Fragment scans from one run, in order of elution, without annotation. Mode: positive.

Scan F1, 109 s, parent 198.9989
175.014 = 100
116.953 = 75
138.978 = 68
156.993 = 66
140.984 = 61
126.996 = 46
159.980 = 44
169.004 = 41
181.049 = 41
106.930 = 41
81.994 = 40
176.010 = 38
132.977 = 36
170.997 = 35
122.970 = 33
139.971 = 32
101.977 = 32
159.004 = 30

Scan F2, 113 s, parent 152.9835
134.969 = 100
128.046 = 79
152.981 = 37
92.923 = 31
116.954 = 30
111.031 = 26
123.076 = 25
135.107 = 20

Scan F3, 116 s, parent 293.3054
160.161 = 100
258.025 = 60
176.930 = 54
198.969 = 49
213.956 = 46
272.972 = 46
221.940 = 45
283.007 = 43
136.103 = 39
190.932 = 37
172.954 = 33
212.956 = 29
209.024 = 26
171.925 = 25

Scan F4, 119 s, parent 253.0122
234.995 = 100
198.973 = 41
218.981 = 40
127.099 = 39
184.018 = 38
193.956 = 38
199.961 = 37
230.976 = 37
174.979 = 36
253.016 = 34
185.967 = 34
235.998 = 33
233.202 = 32
217.975 = 31
164.963 = 28
167.949 = 28
216.977 = 28
131.111 = 28

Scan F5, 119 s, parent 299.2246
136.092 = 100
200.931 = 67
242.956 = 63
232.959 = 59
270.950 = 59
184.926 = 48
149.005 = 45
212.961 = 45
170.082 = 43
258.943 = 40
181.022 = 39
260.072 = 37
172.983 = 35
200.973 = 33
152.089 = 32
219.226 = 28
294.903 = 28
245.001 = 26

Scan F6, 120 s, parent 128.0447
100.974 = 100
116.232 = 91
116.956 = 87

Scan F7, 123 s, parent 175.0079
138.979 = 100
156.996 = 76
117.000 = 62
107.013 = 57
115.991 = 51
86.011 = 44
130.146 = 42
97.979 = 41
116.954 = 41
135.009 = 40
135.959 = 40
140.986 = 38
121.093 = 36
134.125 = 36
158.987 = 36
134.010 = 36
150.049 = 36
87.954 = 34

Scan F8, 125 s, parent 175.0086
138.979 = 100
156.998 = 56
88.971 = 30
158.999 = 25
170.994 = 23
148.978 = 22
122.974 = 21
120.977 = 20
157.990 = 20
140.143 = 19
156.831 = 19
152.979 = 18
127.991 = 18
103.918 = 17
157.031 = 15
61.093 = 14
164.123 = 7
130.838 = 3

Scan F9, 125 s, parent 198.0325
156.994 = 100
138.996 = 44
141.099 = 35
157.021 = 34
157.995 = 34
116.954 = 33
105.977 = 31
152.974 = 31
176.005 = 31
134.968 = 29
120.979 = 28
153.013 = 28
140.979 = 24
147.959 = 24
150.989 = 22
128.980 = 22
138.978 = 22
175.010 = 21

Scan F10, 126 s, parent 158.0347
97.981 = 100
115.994 = 65
97.088 = 54
106.998 = 52
88.971 = 50
134.006 = 50
115.080 = 49
143.015 = 48
116.958 = 44
134.967 = 42
111.982 = 37
101.971 = 33
148.992 = 32
152.983 = 32
145.027 = 25
124.994 = 20

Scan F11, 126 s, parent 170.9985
134.968 = 100
116.954 = 50
95.133 = 39
152.979 = 37
132.036 = 36
153.008 = 33
135.002 = 30
126.996 = 27
136.966 = 24
150.945 = 21
170.997 = 16

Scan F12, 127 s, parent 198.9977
156.995 = 100
138.978 = 90
175.006 = 39
135.969 = 35
138.874 = 33
102.973 = 31
111.036 = 31
120.979 = 31
162.939 = 31
177.017 = 30
158.991 = 29
141.040 = 29
140.986 = 28
130.933 = 27
167.009 = 27
134.963 = 23
149.128 = 23
196.900 = 22

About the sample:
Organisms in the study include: Acropora, Porites
Acquired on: maXis
Preparation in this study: Tissue discs extracted in 70% methanol/30% water; Bruker maXis qTOF, water-acetonitrile gradient with 0.1% formic acid, 0.5 ml/min, positive mode data-dependent MS/MS.
Study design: Coral holobionts on remote reef islands were sampled along transects across the interface with competing algae or other corals. Samples A to E run from coral, through the interaction zone, into the competitor. The study tests how self versus non-self interactions change the coral metabolome.
Transect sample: D
Material: coral or algae tissue disc
Extract: 70% methanol
Method: maXis qTOF positive mode
Setting: Vostok island
Dataset: Southern Line Islands Coral Interactions metabolome
